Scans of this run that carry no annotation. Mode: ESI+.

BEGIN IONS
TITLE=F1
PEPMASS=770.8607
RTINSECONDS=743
90.977 8
158.969 15
184.077 28
226.955 100
294.943 22
362.933 75
430.921 49
430.966 7
431.914 5
587.860 5
633.534 6
712.538 9
725.522 8
768.566 5
END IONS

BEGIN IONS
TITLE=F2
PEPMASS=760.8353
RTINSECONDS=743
158.967 87
196.080 31
200.955 72
216.926 55
218.921 41
226.952 100
265.972 30
294.937 39
309.997 37
354.951 30
362.927 47
488.895 34
491.958 30
508.884 32
END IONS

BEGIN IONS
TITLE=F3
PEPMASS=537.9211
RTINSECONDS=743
104.993 17
129.988 35
131.992 16
135.006 19
158.968 23
198.952 20
200.955 100
226.958 40
265.962 35
291.154 18
295.127 22
366.906 17
379.927 20
536.267 19
END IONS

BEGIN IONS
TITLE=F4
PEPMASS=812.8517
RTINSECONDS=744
150.129 100
151.131 20
184.076 20
226.955 30
270.981 14
294.949 17
362.924 21
472.910 16
474.943 13
537.905 15
540.883 14
566.889 15
608.896 23
810.603 12
END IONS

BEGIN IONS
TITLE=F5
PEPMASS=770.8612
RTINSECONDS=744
158.963 15
184.076 37
201.973 8
207.113 8
226.954 100
227.959 14
294.942 16
362.933 72
363.936 13
430.920 30
431.921 8
498.914 12
502.886 7
768.496 9
END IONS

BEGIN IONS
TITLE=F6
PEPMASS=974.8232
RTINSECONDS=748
226.957 57
362.927 71
430.921 85
498.909 47
566.899 36
612.608 33
613.599 22
630.622 100
631.626 84
634.874 58
635.879 23
702.858 28
954.760 41
955.734 29
END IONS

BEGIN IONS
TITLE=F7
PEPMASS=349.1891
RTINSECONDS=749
139.081 15
160.043 19
162.115 12
233.024 23
349.188 100
END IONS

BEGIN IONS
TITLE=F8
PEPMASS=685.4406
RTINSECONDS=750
158.968 41
164.008 39
255.940 39
265.980 39
311.176 43
313.205 36
337.010 36
366.915 43
420.855 39
427.249 41
430.914 36
532.543 39
619.533 41
685.445 100
END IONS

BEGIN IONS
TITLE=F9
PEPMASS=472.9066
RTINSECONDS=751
129.989 24
130.994 24
132.963 21
132.988 24
133.986 31
135.005 28
140.955 21
158.966 22
200.957 100
320.182 19
334.854 18
335.040 19
438.290 21
471.318 22
END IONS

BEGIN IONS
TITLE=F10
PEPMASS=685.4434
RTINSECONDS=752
135.004 30
217.925 25
226.954 100
268.944 27
270.994 26
276.953 33
282.994 25
298.919 28
300.999 25
362.932 40
530.524 30
538.831 33
621.541 24
685.441 58
END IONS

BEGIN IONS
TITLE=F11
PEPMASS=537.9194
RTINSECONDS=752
90.977 18
129.988 83
132.990 20
158.962 38
197.980 19
200.954 100
226.954 43
230.941 21
239.093 25
240.267 18
312.881 20
314.347 23
366.917 20
535.468 23
END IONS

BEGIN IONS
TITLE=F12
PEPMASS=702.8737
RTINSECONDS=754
158.967 10
226.954 100
227.957 3
228.950 3
229.184 3
294.942 11
311.018 3
362.933 25
363.933 4
430.922 9
472.892 3
498.882 3
645.823 3
699.470 3
END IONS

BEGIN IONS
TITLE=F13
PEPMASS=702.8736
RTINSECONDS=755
158.967 10
226.954 100
227.958 11
261.094 3
268.944 3
294.945 7
362.930 17
382.893 4
420.925 4
430.925 8
433.168 3
503.895 3
585.922 3
700.193 4
END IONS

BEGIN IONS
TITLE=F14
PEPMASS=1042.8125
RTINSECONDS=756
158.963 27
226.955 100
265.972 23
270.996 29
362.929 28
430.920 34
566.893 100
634.875 71
673.904 24
703.900 37
770.864 49
772.909 27
828.855 25
838.845 33
END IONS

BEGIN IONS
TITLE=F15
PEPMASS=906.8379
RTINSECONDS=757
159.975 14
226.956 63
362.936 34
399.221 15
401.203 16
404.903 14
430.919 100
431.919 15
498.909 29
499.917 19
500.906 14
517.201 13
566.903 42
748.843 13
END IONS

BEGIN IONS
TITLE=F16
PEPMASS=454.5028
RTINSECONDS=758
107.050 13
198.230 16
209.057 14
209.080 18
212.241 20
226.255 22
227.254 16
234.048 17
254.286 29
256.273 17
258.276 38
282.315 37
436.494 34
454.506 100
END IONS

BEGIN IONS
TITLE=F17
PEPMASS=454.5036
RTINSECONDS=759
133.107 22
198.226 23
209.080 14
226.262 16
227.266 22
230.251 15
240.264 15
254.280 26
258.276 13
282.322 16
320.987 15
413.268 13
436.489 16
454.503 100
END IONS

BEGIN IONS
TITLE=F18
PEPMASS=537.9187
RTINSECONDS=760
129.988 94
199.070 28
200.958 100
221.978 31
226.956 77
254.289 25
265.963 41
282.318 53
336.933 24
337.276 27
438.265 26
475.375 26
492.554 25
535.348 35
END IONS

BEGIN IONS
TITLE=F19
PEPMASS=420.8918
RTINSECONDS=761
155.072 54
158.966 100
216.926 62
217.080 49
218.926 74
219.058 55
226.954 73
236.136 47
321.151 50
330.900 45
340.328 49
351.193 45
388.207 46
419.322 52
END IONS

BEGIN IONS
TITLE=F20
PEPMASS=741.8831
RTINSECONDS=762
129.994 28
158.967 33
184.073 39
200.956 81
226.953 63
235.134 22
265.964 100
294.937 38
307.951 23
336.930 47
362.928 28
401.942 30
404.922 71
640.977 37
END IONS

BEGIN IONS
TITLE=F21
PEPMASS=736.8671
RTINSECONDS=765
184.069 45
226.954 100
227.966 39
265.961 52
270.989 43
362.930 35
368.925 38
369.086 34
484.859 33
507.866 39
532.911 33
566.884 43
599.030 33
634.896 44
END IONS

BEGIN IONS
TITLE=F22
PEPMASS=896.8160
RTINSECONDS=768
122.103 24
135.006 33
150.129 40
226.955 100
228.964 23
334.963 22
362.941 41
413.278 32
420.890 45
430.927 32
556.873 28
692.866 32
703.884 25
709.397 29
END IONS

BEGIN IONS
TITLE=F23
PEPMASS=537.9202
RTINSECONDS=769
111.122 19
129.988 93
158.968 40
197.977 74
198.959 22
200.954 100
221.976 20
226.954 33
232.928 20
254.292 33
286.843 19
295.058 23
435.217 20
535.369 21
END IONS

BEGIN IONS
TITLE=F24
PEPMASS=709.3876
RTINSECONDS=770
160.974 17
200.956 20
226.953 100
265.967 25
282.987 19
329.161 19
330.987 22
336.966 16
375.931 17
394.890 18
451.953 17
472.905 18
607.402 17
608.885 16
END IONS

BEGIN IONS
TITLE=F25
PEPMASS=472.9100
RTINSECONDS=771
119.059 33
130.994 34
135.004 100
158.965 29
200.956 59
226.958 33
243.958 24
252.136 27
280.898 37
339.161 26
385.249 25
471.231 27
471.262 22
471.336 23
END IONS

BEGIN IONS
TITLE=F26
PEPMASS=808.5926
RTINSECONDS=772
150.127 44
158.965 23
184.075 36
226.954 100
264.271 18
265.967 54
362.935 29
401.940 20
430.913 19
472.913 21
502.890 18
709.383 18
751.542 20
808.593 34
END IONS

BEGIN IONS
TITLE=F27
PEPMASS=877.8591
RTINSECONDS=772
137.060 33
146.977 33
158.963 47
159.968 32
226.954 100
255.140 36
336.930 36
401.939 58
430.921 51
469.927 42
498.895 40
566.882 33
672.323 32
808.594 42
END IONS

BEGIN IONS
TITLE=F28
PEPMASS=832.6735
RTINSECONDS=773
120.969 19
158.966 26
159.038 19
226.955 37
265.969 19
271.990 20
336.935 28
352.908 23
362.925 18
362.948 22
422.887 18
766.562 18
828.850 19
832.677 100
END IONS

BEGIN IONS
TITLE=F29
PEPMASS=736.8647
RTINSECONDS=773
226.956 97
227.960 25
283.034 22
313.102 22
315.032 27
362.924 38
394.886 22
430.921 100
465.238 23
498.895 22
532.904 22
566.894 24
635.045 31
734.587 28
END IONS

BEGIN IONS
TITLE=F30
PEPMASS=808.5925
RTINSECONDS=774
150.128 73
158.967 27
226.951 100
264.275 23
265.968 44
336.928 35
401.941 41
566.882 25
609.867 24
631.632 33
709.387 23
740.564 23
749.530 47
808.592 69
END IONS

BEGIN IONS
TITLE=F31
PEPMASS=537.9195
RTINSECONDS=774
129.988 77
158.965 31
159.968 40
197.976 44
200.955 100
228.952 31
283.328 29
301.213 34
311.123 31
383.376 32
384.335 34
432.324 32
461.236 32
492.563 41
END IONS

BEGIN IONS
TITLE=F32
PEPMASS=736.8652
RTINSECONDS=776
158.967 25
226.951 100
227.955 22
362.927 58
390.198 24
404.919 33
464.932 24
472.957 23
498.916 32
584.030 22
625.069 24
651.916 26
702.859 24
734.565 23
END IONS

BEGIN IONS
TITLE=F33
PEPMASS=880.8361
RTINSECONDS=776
226.954 100
406.954 22
469.928 28
472.906 45
537.911 29
540.898 34
566.911 29
586.991 22
605.905 20
608.888 48
676.869 27
735.829 22
746.910 39
804.785 20
END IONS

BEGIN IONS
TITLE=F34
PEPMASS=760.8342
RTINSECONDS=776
158.969 31
184.077 55
216.928 31
226.953 100
294.946 28
336.929 27
354.906 27
356.043 22
362.927 59
363.931 24
420.889 65
498.910 30
501.945 24
759.308 22
END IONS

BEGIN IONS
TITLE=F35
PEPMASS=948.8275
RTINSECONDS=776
226.950 88
227.969 51
333.966 68
381.302 75
430.923 51
472.905 90
540.905 78
605.908 70
634.873 86
673.895 69
730.995 55
741.867 74
744.843 100
810.584 53
END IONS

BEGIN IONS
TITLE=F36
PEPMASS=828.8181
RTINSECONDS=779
158.969 32
184.080 24
226.953 100
279.087 24
287.100 25
420.898 52
430.908 28
488.870 37
490.899 24
498.915 30
556.871 33
650.794 26
683.875 24
759.610 25
END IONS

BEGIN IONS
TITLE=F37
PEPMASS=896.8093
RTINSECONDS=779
158.967 30
226.956 100
227.956 19
263.124 18
333.973 18
362.930 35
406.948 19
420.891 39
422.948 23
556.882 22
575.882 19
583.895 20
761.322 21
832.583 24
END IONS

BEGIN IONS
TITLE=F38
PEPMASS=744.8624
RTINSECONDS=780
134.999 43
184.077 36
200.956 82
226.957 54
265.967 56
270.980 35
336.930 100
338.967 59
362.927 71
379.916 28
404.922 58
472.912 78
605.562 74
606.582 32
END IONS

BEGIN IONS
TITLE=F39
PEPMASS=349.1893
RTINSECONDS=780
158.965 24
184.950 15
187.192 18
195.144 18
230.065 12
329.677 5
331.045 17
347.217 5
349.190 100
END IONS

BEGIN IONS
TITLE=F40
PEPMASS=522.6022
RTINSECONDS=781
135.001 6
140.961 7
200.957 6
230.935 9
254.289 8
259.136 8
298.919 6
316.145 6
410.896 7
414.818 7
436.501 7
460.864 6
519.267 7
522.602 100
END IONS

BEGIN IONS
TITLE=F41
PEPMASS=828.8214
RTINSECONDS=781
132.993 31
184.077 36
216.929 51
226.953 100
281.943 23
352.898 41
420.895 59
430.922 57
488.878 48
490.904 31
556.866 50
572.906 28
620.887 25
812.850 24
END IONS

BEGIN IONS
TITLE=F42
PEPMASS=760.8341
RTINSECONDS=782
132.988 25
184.074 41
226.955 100
339.295 28
352.906 28
362.931 37
420.887 61
422.893 39
430.914 39
490.874 32
498.896 25
570.895 23
613.830 25
711.790 26
END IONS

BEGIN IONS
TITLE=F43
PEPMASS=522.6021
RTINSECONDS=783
139.076 8
142.945 9
158.965 10
226.951 16
270.319 17
291.147 9
340.908 9
366.911 10
368.054 12
406.896 10
437.241 8
519.362 10
520.415 9
522.603 100
END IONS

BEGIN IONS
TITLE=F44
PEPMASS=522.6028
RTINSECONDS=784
135.004 6
158.965 7
190.941 7
200.951 11
215.073 8
226.955 10
234.929 6
249.914 5
270.315 6
336.929 6
366.909 11
407.197 7
456.874 7
522.604 100
END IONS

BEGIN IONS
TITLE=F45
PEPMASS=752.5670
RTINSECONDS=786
120.969 21
158.966 29
164.011 54
226.953 57
227.960 16
363.287 16
434.885 16
589.556 28
629.539 18
709.388 25
709.525 52
710.388 17
710.530 33
752.562 100
END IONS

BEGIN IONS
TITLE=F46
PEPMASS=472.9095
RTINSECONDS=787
132.965 7
135.004 33
157.004 10
158.968 15
174.957 19
200.954 100
226.952 11
227.056 10
239.977 11
245.924 8
302.897 9
354.887 8
420.864 9
443.275 8
END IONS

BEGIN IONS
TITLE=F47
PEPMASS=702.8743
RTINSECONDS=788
158.966 6
184.077 2
226.955 100
226.989 2
227.957 3
294.944 8
362.931 21
363.934 3
430.919 11
498.912 3
END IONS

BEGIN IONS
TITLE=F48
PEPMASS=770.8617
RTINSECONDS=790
146.982 5
158.965 19
184.076 53
185.083 4
226.955 100
227.957 5
294.942 10
362.933 53
430.917 42
431.922 6
498.912 11
566.896 5
708.500 6
709.521 6
END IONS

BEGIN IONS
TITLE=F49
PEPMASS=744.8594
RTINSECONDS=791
158.966 41
164.010 12
184.077 100
200.954 42
202.958 12
226.953 87
336.931 80
362.924 28
401.937 12
404.923 60
405.917 13
430.916 13
472.904 13
605.558 15
END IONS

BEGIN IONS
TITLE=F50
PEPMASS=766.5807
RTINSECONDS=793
120.968 52
158.966 62
184.078 99
226.953 47
242.927 35
288.924 72
356.921 53
424.907 95
492.897 47
602.811 39
707.505 100
708.514 40
709.514 73
766.587 61
END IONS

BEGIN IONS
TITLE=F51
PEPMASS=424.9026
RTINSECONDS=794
109.034 34
188.920 29
214.919 69
220.937 100
232.932 61
250.943 43
289.854 30
297.171 29
318.895 31
321.220 35
329.800 30
333.217 29
334.377 29
343.200 34
END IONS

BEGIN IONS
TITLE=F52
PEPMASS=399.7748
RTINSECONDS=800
295.194 45
299.178 44
299.860 35
315.884 35
316.875 35
317.885 36
321.209 99
322.213 39
336.853 39
337.985 39
338.911 34
339.227 100
340.228 73
346.213 39
END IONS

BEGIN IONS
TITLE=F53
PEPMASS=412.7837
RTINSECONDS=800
181.028 63
319.198 55
321.212 64
323.224 47
324.234 42
325.395 44
337.209 100
339.226 45
351.685 42
354.883 55
360.877 43
366.871 48
370.889 93
388.898 69
END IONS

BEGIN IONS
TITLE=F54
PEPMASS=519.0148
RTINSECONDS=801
104.112 43
337.905 44
422.343 44
426.344 45
439.391 47
442.497 63
442.820 44
444.835 44
448.844 49
451.498 100
453.323 44
493.270 48
498.509 82
508.569 46
END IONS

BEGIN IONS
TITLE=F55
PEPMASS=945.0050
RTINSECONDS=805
120.084 33
322.286 32
777.147 27
777.624 34
806.536 43
820.466 37
822.776 24
827.658 24
839.333 28
880.675 33
887.622 26
927.950 25
942.496 27
945.003 100
END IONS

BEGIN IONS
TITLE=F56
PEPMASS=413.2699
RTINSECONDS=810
274.872 66
274.893 69
292.910 87
311.899 49
312.910 48
316.855 59
317.353 47
320.902 52
334.864 100
335.864 52
350.880 51
352.878 72
368.892 84
370.890 83
END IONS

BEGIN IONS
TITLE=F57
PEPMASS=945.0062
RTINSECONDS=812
233.093 31
238.881 37
313.148 31
658.759 29
762.696 29
769.664 31
788.132 33
793.673 33
807.344 34
829.125 32
844.108 28
860.615 25
906.631 25
945.008 100
END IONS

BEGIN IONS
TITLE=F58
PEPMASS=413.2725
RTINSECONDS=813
292.908 43
301.147 36
310.916 50
316.847 38
332.871 37
334.869 100
336.873 49
338.857 35
347.358 39
350.879 46
351.872 37
352.882 80
368.875 56
370.897 51
END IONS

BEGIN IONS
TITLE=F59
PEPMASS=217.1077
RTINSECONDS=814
101.950 56
118.919 94
128.063 76
136.936 64
139.011 55
155.928 82
158.015 55
158.930 55
175.000 55
177.916 58
199.998 100
200.951 62
201.956 74
202.961 71
END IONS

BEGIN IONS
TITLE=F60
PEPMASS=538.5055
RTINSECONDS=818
404.871 13
424.482 31
430.026 12
432.497 12
442.488 25
451.501 28
452.000 13
459.840 12
480.487 18
489.498 27
498.504 100
507.503 65
508.016 14
519.019 17
END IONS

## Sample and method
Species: Homo sapiens
MS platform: maXis
This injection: extract: ethyl acetate then methanol; clinical group: cystic fibrosis; material: sputum; method: Bruker maXis qTOF, positive mode, LC-MS/MS
Data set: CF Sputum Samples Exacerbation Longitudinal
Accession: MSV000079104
